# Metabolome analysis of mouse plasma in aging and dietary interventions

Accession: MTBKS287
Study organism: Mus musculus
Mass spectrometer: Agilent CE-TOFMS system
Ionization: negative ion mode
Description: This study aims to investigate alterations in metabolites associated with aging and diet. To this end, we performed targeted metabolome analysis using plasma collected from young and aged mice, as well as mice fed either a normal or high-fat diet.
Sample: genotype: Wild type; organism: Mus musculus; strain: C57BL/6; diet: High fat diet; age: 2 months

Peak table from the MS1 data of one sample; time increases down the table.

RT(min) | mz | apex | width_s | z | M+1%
27.59 | 120.779 | 2.8e3 | 8 | - | -
27.59 | 77.023 | 2.1e3 | 5 | - | -
27.59 | 96.974 | 1.5e3 | 11 | - | -
27.61 | 60.700 | 3.2e3 | 5 | - | -
27.61 | 60.754 | 2.9e3 | 7 | - | -
27.61 | 92.549 | 1.8e3 | 5 | - | -
27.63 | 137.048 | 2.0e3 | 12 | - | -
27.65 | 120.831 | 2.7e3 | 6 | - | -
27.65 | 61.418 | 1.9e3 | 7 | - | -
27.65 | 61.482 | 1.8e3 | 7 | - | -
27.66 | 119.689 | 1.1e4 | 9 | - | -
27.66 | 61.514 | 1.7e3 | 6 | - | -
27.70 | 118.262 | 2.0e3 | 7 | - | -
27.70 | 118.350 | 2.0e3 | 5 | - | -
27.71 | 120.326 | 4.9e3 | 5 | - | -
27.71 | 61.363 | 2.1e3 | 6 | - | -
27.71 | 61.824 | 1.5e3 | 3 | - | -
27.72 | 120.173 | 7.6e3 | 7 | - | -
27.72 | 121.516 | 1.8e3 | 4 | - | -
27.73 | 119.988 | 5.9e3 | 4 | - | -
27.73 | 58.625 | 3.6e3 | 7 | - | -
27.73 | 61.331 | 2.1e3 | 6 | - | -
27.73 | 118.060 | 1.9e3 | 5 | - | -
27.74 | 194.989 | 3.0e3 | 10 | - | -
27.74 | 118.965 | 1.8e3 | 4 | - | -
27.74 | 61.852 | 1.4e3 | 5 | - | -
27.75 | 121.484 | 1.7e3 | 7 | - | -
27.76 | 119.643 | 1.3e4 | 6 | - | -
27.76 | 157.039 | 3.0e3 | 15 | - | -
27.77 | 58.543 | 2.8e3 | 5 | - | -
27.80 | 60.451 | 4.4e3 | 7 | - | -
27.80 | 61.473 | 1.8e3 | 5 | - | -
27.81 | 61.701 | 1.6e3 | 7 | - | -
27.82 | 58.661 | 4.1e3 | 5 | - | -
27.82 | 60.940 | 2.5e3 | 5 | - | -
27.83 | 137.048 | 1.5e3 | 10 | - | -
27.84 | 58.972 | 4.4e3 | 7 | - | -
27.84 | 62.028 | 2.4e3 | 9 | - | -
27.84 | 121.426 | 1.8e3 | 5 | - | -
27.84 | 137.044 | 1.6e3 | 11 | - | -
27.86 | 58.687 | 4.0e3 | 6 | - | -
27.88 | 58.942 | 4.6e3 | 4 | - | -
27.88 | 118.667 | 1.8e3 | 5 | - | -
27.91 | 61.200 | 2.3e3 | 5 | - | -
27.92 | 58.910 | 4.3e3 | 7 | - | -
27.92 | 58.758 | 4.2e3 | 6 | - | -
27.92 | 91.037 | 2.9e3 | 5 | - | -
27.93 | 120.984 | 2.4e3 | 5 | - | -
27.94 | 92.426 | 2.5e3 | 5 | - | -
27.94 | 61.336 | 2.1e3 | 6 | - | -
